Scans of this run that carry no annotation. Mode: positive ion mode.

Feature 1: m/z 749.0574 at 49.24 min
[88.0910 100]
[88.9931 8]
[102.0720 27]
[192.9340 4]
[202.0090 5]
[355.8280 4]
[389.0390 3]
[391.0400 3]
[402.8800 5]
[438.7451 8]
[487.9030 4]
[502.0700 5]
[510.6930 5]
[511.3870 4]
[515.8280 7]
[517.1560 5]
[606.8410 7]
[618.9041 3]
[619.9400 4]
[620.9950 5]
[624.9360 10]
[625.3340 7]
[625.7000 5]
[629.2020 3]
[670.6660 3]
[682.4330 8]
[689.3180 4]
[730.5500 6]

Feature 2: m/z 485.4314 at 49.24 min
[58.9840 100]
[81.0531 5]
[85.0820 5]
[89.1231 5]
[95.0781 7]
[102.1340 65]
[102.9670 4]
[122.9010 6]
[143.0380 5]
[202.0760 14]
[302.1630 10]
[327.2171 5]
[356.7050 8]
[362.4110 4]
[372.9111 8]
[373.4030 7]
[373.7660 9]
[380.0911 5]
[383.2480 4]
[401.1450 6]
[401.6700 24]
[402.1831 5]
[412.1521 4]
[415.2700 5]
[415.8610 14]
[429.3160 5]
[429.8321 9]
[438.1711 4]

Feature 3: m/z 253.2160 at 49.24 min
[55.0371 11]
[57.0500 51]
[58.9340 9]
[69.0170 24]
[81.0540 21]
[82.9940 10]
[89.0521 15]
[95.0090 24]
[97.0370 24]
[98.9771 100]
[108.9660 15]
[111.1020 10]
[113.0140 7]
[120.9180 9]
[123.1270 19]
[137.1660 12]
[141.0200 52]
[151.1040 13]
[161.1890 8]
[165.0671 9]
[179.0600 29]
[189.0390 10]
[193.1541 11]
[197.1550 88]
[206.9160 8]
[228.9400 15]
[235.1740 13]
[236.1201 7]

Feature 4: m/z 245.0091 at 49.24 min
[54.9320 62]
[55.9740 33]
[57.0240 31]
[68.9570 20]
[73.0490 27]
[82.9901 100]
[84.0620 50]
[95.0270 25]
[99.0250 82]
[104.9570 19]
[109.0950 16]
[110.9920 23]
[114.0511 22]
[118.9441 41]
[121.0511 26]
[122.9270 20]
[129.0581 16]
[143.0611 32]
[145.0770 39]
[147.1081 20]
[149.1121 24]
[161.0510 54]
[163.0121 65]
[171.0461 21]
[183.0101 30]
[189.1650 43]
[216.9710 31]
[227.1891 24]

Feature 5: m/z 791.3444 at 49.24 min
[86.0690 9]
[102.0360 33]
[104.0950 4]
[157.0211 3]
[184.0430 100]
[197.1350 3]
[211.2291 5]
[314.2931 35]
[315.2971 76]
[315.6950 3]
[347.3050 5]
[359.0041 4]
[464.8250 3]
[483.9060 3]
[510.8010 3]
[549.0120 10]
[552.2700 6]
[581.0840 3]
[587.6520 4]
[589.9410 5]
[621.6821 4]
[651.8290 10]
[666.9160 7]
[697.3330 4]
[730.3070 3]
[756.2070 5]
[774.7950 4]
[775.2990 30]

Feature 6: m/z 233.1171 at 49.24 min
[55.0460 24]
[56.9000 100]
[58.9820 59]
[66.8910 17]
[68.9801 39]
[78.9011 25]
[80.9320 40]
[93.0980 39]
[95.0800 70]
[104.9670 57]
[106.9930 21]
[109.1000 24]
[119.1191 35]
[121.0170 43]
[131.0091 32]
[135.0480 43]
[145.1871 49]
[146.9011 17]
[149.1370 55]
[159.0751 41]
[162.9250 46]
[173.0130 55]
[175.1330 23]
[177.1600 56]
[187.0520 49]
[190.9680 44]
[205.1230 53]
[215.0990 56]

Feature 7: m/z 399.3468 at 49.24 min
[57.0050 38]
[57.9910 11]
[68.9151 17]
[71.0300 18]
[83.0561 8]
[83.9851 9]
[85.0061 15]
[86.0850 7]
[101.0630 23]
[111.1300 27]
[129.1381 13]
[129.9851 20]
[146.8831 19]
[165.0730 7]
[176.9411 11]
[189.0930 8]
[199.1340 24]
[203.0460 7]
[221.2040 23]
[239.1041 13]
[249.1050 48]
[267.1800 62]
[277.0580 29]
[294.8120 7]
[295.2700 28]
[356.9940 23]
[364.2050 7]
[372.7680 100]

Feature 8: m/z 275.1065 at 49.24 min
[44.9320 7]
[55.0180 9]
[57.0660 10]
[67.0091 8]
[68.8800 6]
[71.1000 9]
[80.9851 6]
[85.1211 13]
[88.9991 7]
[93.0931 8]
[95.0640 13]
[105.0020 100]
[109.0591 16]
[123.0391 29]
[125.0031 10]
[131.0651 9]
[134.9560 13]
[137.0310 11]
[148.9360 14]
[154.1160 10]
[163.0650 7]
[175.2110 8]
[177.0220 8]
[187.1760 9]
[197.0140 44]
[201.1530 14]
[247.0141 12]
[257.0930 41]

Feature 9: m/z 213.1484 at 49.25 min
[54.8951 35]
[56.9921 47]
[67.0650 13]
[68.9940 100]
[70.9480 27]
[73.0961 10]
[83.0910 27]
[93.0330 21]
[95.0770 22]
[97.0100 35]
[99.0300 41]
[107.1300 21]
[109.1490 16]
[111.0580 43]
[121.0470 13]
[125.0930 17]
[126.0940 19]
[127.1160 14]
[128.9880 13]
[131.1701 18]
[135.1500 14]
[139.1090 18]
[140.9921 21]
[153.0970 11]
[156.9810 18]
[177.1111 13]
[185.0850 12]
[194.9600 12]

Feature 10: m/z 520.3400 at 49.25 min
[85.0650 5]
[86.0560 4]
[88.1190 22]
[90.8930 4]
[102.1400 100]
[104.0930 32]
[149.0381 4]
[159.0100 7]
[159.9270 3]
[160.9040 3]
[167.1081 5]
[183.9950 45]
[264.2790 10]
[282.1960 3]
[299.8170 8]
[300.1860 8]
[301.7080 4]
[344.7570 7]
[345.0930 3]
[345.9600 4]
[383.0840 3]
[406.3430 3]
[416.1151 5]
[443.3700 3]
[502.2010 8]
[502.5960 4]
[503.1010 3]
[520.3470 42]

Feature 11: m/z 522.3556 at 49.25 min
[71.0740 5]
[73.9210 6]
[75.0400 4]
[102.0060 22]
[104.0701 65]
[115.1041 7]
[163.1930 6]
[164.9820 5]
[166.9430 4]
[175.1470 4]
[184.0830 100]
[223.1500 6]
[253.3041 4]
[272.0370 5]
[295.2020 6]
[299.0130 5]
[300.1151 4]
[301.0380 9]
[358.8391 10]
[384.9651 4]
[396.1760 5]
[407.4901 4]
[444.0240 4]
[445.0141 4]
[460.8700 5]
[489.0810 6]
[504.4210 28]
[505.3310 16]

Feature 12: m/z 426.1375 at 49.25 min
[56.9810 6]
[58.8880 6]
[71.0450 7]
[88.9790 8]
[99.0640 11]
[100.9970 44]
[102.0830 8]
[121.0660 5]
[127.9550 5]
[202.1020 6]
[212.8150 5]
[228.9400 97]
[271.0530 52]
[284.7811 5]
[289.0710 7]
[342.0800 5]
[348.9071 24]
[349.2931 10]
[354.0560 4]
[355.1021 6]
[355.9691 100]
[366.1580 7]
[369.8631 10]
[374.1290 5]
[384.0670 24]
[396.1280 6]
[408.1570 15]
[409.1120 12]

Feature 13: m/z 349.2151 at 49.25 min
[57.0021 8]
[60.0910 2]
[85.1150 3]
[88.1180 24]
[102.1011 100]
[120.8700 2]
[137.0520 4]
[146.9921 30]
[149.0280 12]
[205.0220 2]
[212.9500 2]
[228.9210 8]
[259.8170 2]
[271.0131 2]
[326.2680 2]
[331.1770 2]
[332.2180 3]

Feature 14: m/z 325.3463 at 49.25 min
[56.9730 100]
[58.9480 16]
[67.0950 10]
[69.0370 32]
[71.0540 37]
[81.0781 29]
[83.0590 45]
[97.0661 71]
[101.0150 26]
[104.9611 11]
[109.0681 15]
[111.0340 30]
[120.9581 13]
[123.0741 36]
[129.0670 13]
[135.1470 15]
[152.9751 18]
[175.1251 11]
[181.1581 12]
[195.2510 12]
[197.1571 13]
[229.2421 16]
[238.0200 12]
[250.8221 11]
[265.2600 13]
[269.1520 14]
[297.0190 10]
[307.1990 26]

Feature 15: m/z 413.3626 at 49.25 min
[57.0230 25]
[58.9480 9]
[74.0440 12]
[85.1171 21]
[88.1010 13]
[100.0870 7]
[100.9481 13]
[102.0100 100]
[109.9170 7]
[110.8780 16]
[114.8370 5]
[123.0710 6]
[124.9750 8]
[128.9960 14]
[143.0800 9]
[171.0671 15]
[237.1721 11]
[252.9500 7]
[268.1511 8]
[269.1670 10]
[326.9011 13]
[331.2661 13]
[353.1460 14]
[357.8800 32]
[371.3700 7]
[377.2301 8]
[385.4560 11]
[385.8481 22]

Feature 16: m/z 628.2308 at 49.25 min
[73.0710 24]
[133.0221 26]
[148.9930 55]
[150.9470 29]
[221.0661 63]
[222.0821 36]
[222.9760 78]
[226.9981 76]
[239.9981 25]
[240.7470 33]
[241.1581 100]
[295.1650 39]
[296.2300 27]
[297.1920 67]
[298.8511 48]
[299.3690 29]
[301.0001 40]
[315.2330 42]
[341.1730 27]
[342.1481 34]
[353.6841 59]
[354.9791 29]
[355.9860 27]
[358.8560 25]
[371.2061 71]
[402.0221 27]
[467.1151 28]
[610.8030 25]

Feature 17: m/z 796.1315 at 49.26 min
[102.1100 100]
[103.1220 3]
[184.0730 8]
[356.8671 3]
[426.9600 3]
[442.1730 3]
[510.9081 5]
[525.8990 3]
[552.9681 16]
[584.9761 10]

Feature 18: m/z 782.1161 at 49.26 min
[86.0570 4]
[88.1060 29]
[184.0470 100]
[399.9751 2]
[510.8860 3]
[525.7990 6]
[552.5740 2]
[552.9581 17]
[553.3570 2]
[584.9500 11]
[599.4970 3]

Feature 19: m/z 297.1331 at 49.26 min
[54.8980 30]
[56.9720 20]
[69.0670 8]
[71.0141 9]
[72.9940 19]
[75.1000 6]
[78.9940 6]
[81.0530 17]
[85.0561 3]
[91.0870 18]
[93.0330 11]
[95.0210 3]
[96.9850 11]
[99.0310 3]
[108.9861 4]
[121.1480 7]
[133.1360 3]
[139.0750 4]
[225.0621 36]
[226.0840 21]
[227.0290 100]
[228.1000 3]
[228.9200 18]
[261.1391 5]
[278.9400 4]
[279.3221 5]
[280.9910 13]
[283.0960 11]

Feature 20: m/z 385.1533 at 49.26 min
[73.0150 12]
[75.0691 8]
[90.9990 24]
[99.0310 18]
[149.0310 22]
[150.9830 14]
[166.9580 18]
[168.8910 9]
[221.1221 22]
[222.1850 14]
[223.1570 31]
[225.0370 53]
[226.0260 14]
[227.0300 100]
[228.9180 17]
[239.1290 34]
[240.0340 11]
[241.0650 48]
[245.9531 7]
[283.0421 9]
[297.0970 8]
[298.0100 18]
[298.9641 29]
[300.8950 17]
[301.2900 14]
[327.2891 8]
[358.7751 32]
[369.3571 9]

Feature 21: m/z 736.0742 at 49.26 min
[88.0350 95]
[185.1450 23]
[285.2171 33]
[399.7030 21]
[425.6900 30]
[426.1210 75]
[440.7680 27]
[441.1320 22]
[441.7800 36]
[458.8231 21]
[467.8680 67]
[470.9600 21]
[471.8480 25]
[481.9001 22]
[482.8361 23]
[483.7190 20]
[496.7850 25]
[509.7900 42]
[510.2120 40]
[510.5170 32]
[513.0690 69]
[514.2191 25]
[524.7990 63]
[551.9301 100]
[554.9770 20]
[615.6090 22]
[620.8560 37]
[658.1011 30]

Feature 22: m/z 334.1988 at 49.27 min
[57.0190 31]
[80.9700 17]
[83.0260 5]
[88.0100 95]
[89.0920 11]
[94.9960 8]
[102.0470 29]
[107.0970 5]
[109.1180 14]
[111.1360 7]
[121.0740 42]
[133.1630 9]
[137.1070 7]
[147.1850 6]
[149.0010 100]
[161.0620 7]
[181.1021 8]
[182.8301 6]
[191.2040 6]
[197.0100 6]
[241.1720 22]
[274.2531 8]
[275.1160 12]
[284.7020 8]
[289.3130 8]
[293.0190 15]
[316.9500 10]
[317.3180 12]

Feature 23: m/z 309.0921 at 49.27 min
[56.8891 13]
[58.9440 100]
[70.9240 2]
[83.0971 3]
[101.1040 3]
[106.9561 2]
[109.0071 3]
[117.0621 11]
[123.0520 26]
[133.1660 2]
[134.9541 2]
[138.8681 3]
[161.0120 3]
[165.0901 4]
[174.8380 2]
[193.1680 5]
[212.9591 5]
[220.9861 2]
[231.1431 2]
[249.0750 4]
[250.9710 2]
[291.2410 4]

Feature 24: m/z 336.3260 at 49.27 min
[56.9410 73]
[69.0470 36]
[74.0891 26]
[81.0840 38]
[83.0741 54]
[84.9290 42]
[87.9201 93]
[89.0550 71]
[95.0780 42]
[102.0171 100]
[114.0090 27]
[123.1640 31]
[133.0011 38]
[148.9410 90]
[149.9790 57]
[150.9781 46]
[153.0541 32]
[161.1880 27]
[165.0901 32]
[175.0151 41]
[205.1090 29]
[251.9541 33]
[275.9510 54]
[294.2471 38]
[317.9380 25]
[318.9360 32]
[319.2891 76]
[319.6861 43]

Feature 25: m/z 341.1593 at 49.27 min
[54.9460 15]
[56.9330 30]
[68.9880 9]
[70.9621 18]
[72.9621 81]
[73.9601 29]
[74.9170 10]
[83.0991 18]
[88.1091 16]
[91.0270 100]
[92.0250 45]
[95.9970 7]
[99.1320 69]
[100.0371 47]
[102.0841 23]
[124.0001 7]
[185.0991 6]
[210.0901 8]
[226.2271 12]
[234.0570 8]
[249.2490 12]
[260.2840 8]
[261.0621 9]
[271.7851 7]
[296.1110 7]
[323.9490 9]
[325.8980 55]
[326.3390 6]

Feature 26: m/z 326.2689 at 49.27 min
[57.0520 10]
[59.0181 33]
[69.0030 3]
[71.0420 10]
[85.1000 8]
[86.0650 2]
[88.1241 13]
[88.8971 6]
[92.9690 2]
[95.0161 6]
[109.0610 2]
[121.1401 8]
[142.0761 2]
[147.0470 3]
[153.0221 2]
[175.1080 3]
[183.0840 10]
[223.2720 3]
[224.1760 2]
[227.1741 2]
[227.8771 3]
[241.9940 100]
[252.1451 4]
[266.0991 6]
[281.0621 2]
[284.1310 9]
[308.0621 2]

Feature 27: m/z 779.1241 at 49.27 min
[86.0050 32]
[102.1040 89]
[382.9510 35]
[386.7450 53]
[401.7901 63]
[429.7731 34]
[456.7061 33]
[470.9820 46]
[471.8470 100]
[484.7100 32]
[499.0820 31]
[507.6600 32]
[512.9460 60]
[513.8710 100]
[517.7751 59]
[529.8780 38]
[544.9430 34]
[545.6990 91]
[546.0950 96]
[549.8580 98]
[581.0891 30]
[581.8470 100]
[584.0480 32]
[594.8870 56]
[607.2801 35]
[609.1500 94]
[719.0261 84]
[762.4590 38]

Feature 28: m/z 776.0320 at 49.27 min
[315.2980 8]
[356.7980 17]
[384.8070 47]
[425.8900 12]
[426.8091 54]
[441.8361 18]
[467.8500 12]
[468.8480 62]
[483.7380 31]
[484.9340 12]
[509.9760 8]
[510.9430 100]
[514.7900 53]
[515.7430 10]
[525.8030 9]
[526.9290 21]
[536.8260 9]
[537.7790 10]
[541.8641 12]
[542.9430 74]
[552.8940 21]
[564.2570 10]
[578.9860 58]
[591.9221 17]
[606.0450 34]
[606.4481 8]
[610.8821 8]
[716.0470 71]

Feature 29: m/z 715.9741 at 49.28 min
[356.8240 52]
[384.8500 97]
[398.7820 12]
[399.7790 35]
[400.6970 14]
[425.8320 14]
[426.8250 78]
[441.0401 12]
[441.6830 42]
[467.7891 8]
[468.8340 77]
[472.9380 8]
[483.8150 37]
[493.8120 8]
[494.1880 7]
[494.7980 9]
[495.9160 10]
[510.9311 100]
[514.9000 44]
[515.7620 9]
[521.9420 24]
[542.8201 50]
[563.9271 28]
[564.7781 26]
[578.9020 41]
[579.3280 8]
[591.8820 28]
[605.9681 54]

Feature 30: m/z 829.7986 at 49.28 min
[81.0791 3]
[94.9911 4]
[121.1021 3]
[146.9800 2]
[162.9561 2]
[163.9521 2]
[184.0521 27]
[225.2440 17]
[254.2511 4]
[270.0640 2]
[272.3220 3]
[335.8300 2]
[349.0110 3]
[415.7230 2]
[484.9100 3]
[523.6260 37]
[570.5970 100]
[571.1161 13]
[645.3640 2]
[646.6430 7]

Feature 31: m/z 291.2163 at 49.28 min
[43.0141 6]
[55.0530 9]
[57.0030 55]
[58.9161 23]
[68.9820 8]
[81.0301 10]
[85.0390 12]
[101.1000 6]
[104.9771 30]
[108.9671 13]
[121.0191 100]
[123.0461 21]
[133.0950 13]
[137.0031 11]
[150.9921 10]
[163.1210 8]
[174.9281 6]
[179.0881 17]
[187.1950 7]
[197.0150 53]
[202.9680 6]
[213.1950 15]
[215.0841 7]
[220.9941 7]
[231.1880 10]
[255.1050 9]
[256.1371 5]
[273.0050 8]

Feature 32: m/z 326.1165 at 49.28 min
[56.9860 6]
[58.9640 17]
[61.9830 2]
[70.8950 3]
[88.0191 6]
[97.0591 3]
[102.0620 3]
[117.1050 5]
[183.0990 4]
[241.9250 100]
[243.9261 2]
[268.9541 2]
[283.9940 7]
[298.1421 2]

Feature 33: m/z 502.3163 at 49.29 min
[80.9330 3]
[88.0230 100]
[88.9080 4]
[102.1370 12]
[118.9300 3]
[177.1970 3]
[180.7860 2]
[272.9180 4]
[284.7030 5]
[308.1650 5]
[361.2490 4]
[426.2690 2]
[475.8020 2]

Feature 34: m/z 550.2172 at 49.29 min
[221.0700 7]
[222.0410 5]
[223.0651 5]
[224.0731 3]
[225.0940 5]
[227.0280 5]
[239.0870 10]
[239.9440 10]
[241.0170 10]
[296.1551 4]
[297.1100 3]
[298.0150 3]
[300.9820 4]
[302.0500 2]
[355.8611 2]
[356.7841 30]
[358.1520 2]
[370.0921 2]
[370.9861 2]
[372.1400 5]
[383.8120 6]
[384.7380 100]
[398.9570 2]
[426.9320 60]
[468.9510 37]
[510.9261 16]

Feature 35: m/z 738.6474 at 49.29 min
[99.9660 2]
[184.0820 100]
[185.0631 16]
[186.8600 2]
[285.1600 2]
[423.7750 3]
[465.8460 5]
[526.2150 3]
[588.2491 4]

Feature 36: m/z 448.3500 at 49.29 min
[56.9341 20]
[71.0550 11]
[73.0201 11]
[74.0150 7]
[85.1220 22]
[88.0131 28]
[91.0200 8]
[99.0600 21]
[99.9891 12]
[102.1150 18]
[148.9570 100]
[150.0060 45]
[167.0161 17]
[167.9680 9]
[198.9480 6]
[225.9871 7]
[250.0530 12]
[302.0380 9]
[327.7220 9]
[342.7520 7]
[344.2661 7]
[359.9570 19]
[361.0020 40]
[361.4211 11]
[362.0110 45]
[370.2630 8]
[388.2220 10]
[448.3450 17]

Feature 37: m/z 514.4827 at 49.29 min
[56.9610 7]
[60.0460 4]
[74.0161 6]
[85.1090 6]
[88.1040 100]
[89.0680 36]
[119.0740 31]
[126.9630 5]
[135.0480 3]
[327.1730 14]
[350.2800 3]
[355.2810 8]
[356.7970 5]
[357.8770 3]
[358.4240 12]
[358.8260 10]
[373.2240 8]
[377.2261 3]
[387.1580 7]
[400.8930 3]
[401.4471 9]
[401.7710 5]
[427.0220 3]
[428.7150 10]
[429.0450 3]
[443.6780 4]
[457.3850 3]
[474.1870 3]

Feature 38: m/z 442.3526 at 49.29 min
[58.9880 17]
[59.9400 5]
[73.9470 5]
[88.0871 100]
[89.0331 5]
[99.0540 82]
[100.0290 34]
[102.1130 52]
[116.9930 7]
[121.0480 3]
[134.9801 3]
[158.9110 3]
[180.9600 7]
[225.1760 4]
[280.0210 3]
[302.2310 4]
[335.3040 5]
[340.3070 4]
[351.7450 3]
[352.8741 22]
[353.2780 13]
[357.0740 5]
[372.3020 4]
[372.6750 5]
[378.8690 4]
[400.1010 6]
[400.7940 8]
[425.1811 6]

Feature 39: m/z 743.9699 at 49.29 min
[184.0011 5]
[356.9920 9]
[384.7540 16]
[385.2080 5]
[399.7650 9]
[400.8670 10]
[412.7380 37]
[427.7890 21]
[428.8911 14]
[441.7750 4]
[454.8290 43]
[469.8160 31]
[470.7890 7]
[483.6861 7]
[484.4290 6]
[484.9030 8]
[496.8130 40]
[497.2600 17]
[511.9010 77]
[525.8930 23]
[537.7141 6]
[538.9980 100]
[561.7661 6]
[578.8450 27]
[620.9020 83]
[621.4720 8]
[701.8931 7]
[743.9780 44]

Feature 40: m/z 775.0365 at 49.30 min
[314.3420 54]
[315.3021 100]
[355.7981 24]
[383.7910 38]
[398.8361 11]
[399.7331 19]
[424.8430 12]
[425.7800 30]
[439.9641 16]
[440.7250 16]
[441.7330 15]
[466.8120 16]
[467.9460 57]
[482.8400 27]
[483.8270 13]
[509.8880 93]
[513.8740 30]
[514.8980 12]
[525.7800 14]
[535.7861 11]
[541.8781 58]
[551.7590 17]
[562.8040 11]
[563.8130 13]
[578.0040 50]
[590.8820 30]
[605.0090 51]
[714.8981 56]

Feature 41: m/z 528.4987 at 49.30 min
[102.0831 100]
[103.1220 30]
[184.0310 28]
[403.7580 2]
[511.2740 3]

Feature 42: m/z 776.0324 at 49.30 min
[88.0630 15]
[385.7271 14]
[386.7890 97]
[401.8960 16]
[427.9460 16]
[428.9100 47]
[469.9540 14]
[470.8531 83]
[471.3600 25]
[497.8120 15]
[511.0540 17]
[512.4711 26]
[512.7730 53]
[513.0770 73]
[516.8850 100]
[517.4200 19]
[528.6320 23]
[529.0240 27]
[543.8450 35]
[544.9360 55]
[554.1541 14]
[554.8120 18]
[565.7410 14]
[567.1100 28]
[581.0311 41]
[593.9641 23]
[608.1591 32]
[717.9180 93]

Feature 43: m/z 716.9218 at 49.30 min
[384.6700 28]
[385.4520 13]
[385.8810 35]
[399.6780 24]
[400.7851 24]
[425.7751 15]
[426.8530 16]
[427.3540 16]
[427.8661 70]
[442.7360 21]
[443.1200 27]
[468.7831 26]
[469.8641 58]
[480.7820 16]
[484.7751 31]
[494.6850 17]
[510.9930 14]
[511.8541 100]
[514.8230 17]
[515.6561 40]
[522.8010 34]
[537.7900 27]
[542.7980 21]
[543.7820 24]
[564.9391 25]
[579.9010 59]
[592.8431 17]
[607.0050 62]

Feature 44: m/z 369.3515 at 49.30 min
[55.0140 5]
[56.9811 17]
[71.0350 20]
[72.9911 36]
[83.0130 5]
[91.0151 33]
[101.0161 43]
[111.0640 67]
[129.0341 100]
[147.0780 39]
[148.9981 10]
[150.9910 4]
[167.0251 8]
[169.0890 4]
[268.9360 10]
[283.0201 2]
[285.0031 62]
[299.1010 7]
[300.9550 8]
[355.0510 19]
[357.7930 23]

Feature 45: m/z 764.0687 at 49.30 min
[88.0250 100]
[101.9030 21]
[287.0920 8]
[359.3440 8]
[377.7950 10]
[383.6690 8]
[403.2301 8]
[426.4590 9]
[427.7300 11]
[453.9660 9]
[468.5621 10]
[477.3091 10]
[504.0690 14]
[514.7040 8]
[525.8970 14]
[533.0530 9]
[539.8171 11]
[543.6241 9]
[559.4140 9]
[598.0580 10]
[620.6110 19]
[621.0140 47]
[623.5230 10]
[640.6551 16]
[686.0140 10]
[686.5240 9]
[743.8290 9]
[746.5300 11]

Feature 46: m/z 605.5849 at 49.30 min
[66.9090 9]
[70.9930 17]
[80.9980 14]
[83.0110 17]
[85.0610 12]
[86.0400 7]
[95.0250 29]
[95.9990 7]
[102.0151 8]
[109.1030 17]
[121.0851 16]
[123.0871 15]
[134.8230 7]
[148.8690 5]
[160.9380 5]
[247.0651 5]
[255.1401 5]
[264.3030 6]
[265.1840 35]
[299.2120 85]
[346.3640 97]
[346.8000 9]
[387.9860 10]
[405.9780 6]
[472.8730 7]
[514.6160 6]
[570.5370 100]
[588.2400 5]

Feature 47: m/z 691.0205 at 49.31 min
[149.0401 12]
[356.7921 26]
[369.2480 64]
[379.8400 10]
[396.2971 19]
[398.6890 11]
[413.4800 14]
[437.6580 15]
[437.9750 17]
[441.0760 13]
[451.6931 16]
[464.9950 20]
[479.6891 16]
[482.7050 24]
[483.9620 13]
[506.8880 48]
[507.2310 11]
[511.0140 11]
[521.9010 61]
[524.4960 11]
[548.9451 100]
[553.0450 14]
[553.7630 18]
[554.1470 13]
[561.0690 12]
[567.0070 14]
[580.8801 37]
[630.6760 12]

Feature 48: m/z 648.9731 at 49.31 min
[109.8751 22]
[174.1290 23]
[264.2460 45]
[324.1901 54]
[352.8690 26]
[356.6920 100]
[357.1330 33]
[372.0550 20]
[380.9411 32]
[398.8750 78]
[422.9680 44]
[440.9940 35]
[455.2240 23]
[455.6630 23]
[456.1230 20]
[464.9800 53]
[469.8801 26]
[482.8831 40]
[496.7470 50]
[497.5850 36]
[506.7270 34]
[507.1270 30]
[521.9770 50]
[548.8140 74]
[549.2360 44]
[580.8071 31]
[582.8201 18]
[615.0270 22]

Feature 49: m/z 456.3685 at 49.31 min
[67.0420 17]
[71.0760 15]
[72.0241 20]
[74.0860 62]
[85.0170 48]
[88.1090 58]
[104.9990 15]
[117.0520 21]
[121.8620 11]
[175.1260 18]
[213.1841 14]
[231.2090 100]
[232.2620 37]
[242.0640 15]
[262.3021 13]
[271.1520 15]
[277.2730 12]
[291.9530 14]
[295.0800 15]
[356.8650 19]
[357.7840 16]
[358.7041 79]
[361.9880 13]
[362.9950 13]
[400.7130 27]
[414.3110 20]
[415.0581 21]
[438.3701 34]

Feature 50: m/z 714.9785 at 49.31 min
[121.0720 18]
[356.0020 10]
[382.7500 15]
[384.0130 36]
[398.6710 20]
[399.4400 10]
[399.9221 10]
[406.7120 9]
[424.7831 12]
[425.6941 41]
[426.0120 20]
[441.0431 16]
[446.7880 9]
[466.9460 18]
[467.8740 69]
[482.6660 16]
[483.1160 18]
[494.9390 11]
[509.9820 100]
[513.9650 49]
[520.9050 15]
[541.7550 16]
[542.1490 25]
[563.8250 12]
[577.9160 55]
[579.7330 9]
[590.7510 9]
[605.0320 48]

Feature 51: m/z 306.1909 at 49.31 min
[54.9391 3]
[67.0090 3]
[70.9630 8]
[73.0150 13]
[81.0360 6]
[88.0981 81]
[99.0350 100]
[111.0540 4]
[133.1290 3]
[136.1160 4]
[145.0930 4]
[148.8430 4]
[150.1460 5]
[152.0831 4]
[167.1270 3]
[184.9341 6]
[189.9241 4]
[195.0610 3]
[196.8980 4]
[215.0790 5]
[219.1521 3]
[238.1491 4]
[246.1850 4]
[247.1181 6]
[260.2750 4]
[264.1620 7]
[288.1980 4]
[289.1300 6]

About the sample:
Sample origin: Homo sapiens
MS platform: Orbitrap Eclipse
Preparation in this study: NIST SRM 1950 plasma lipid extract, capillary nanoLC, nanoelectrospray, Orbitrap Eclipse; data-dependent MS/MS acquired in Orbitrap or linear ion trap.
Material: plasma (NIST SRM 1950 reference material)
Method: MS/MS in quadrupole linear ion trap
Dataset: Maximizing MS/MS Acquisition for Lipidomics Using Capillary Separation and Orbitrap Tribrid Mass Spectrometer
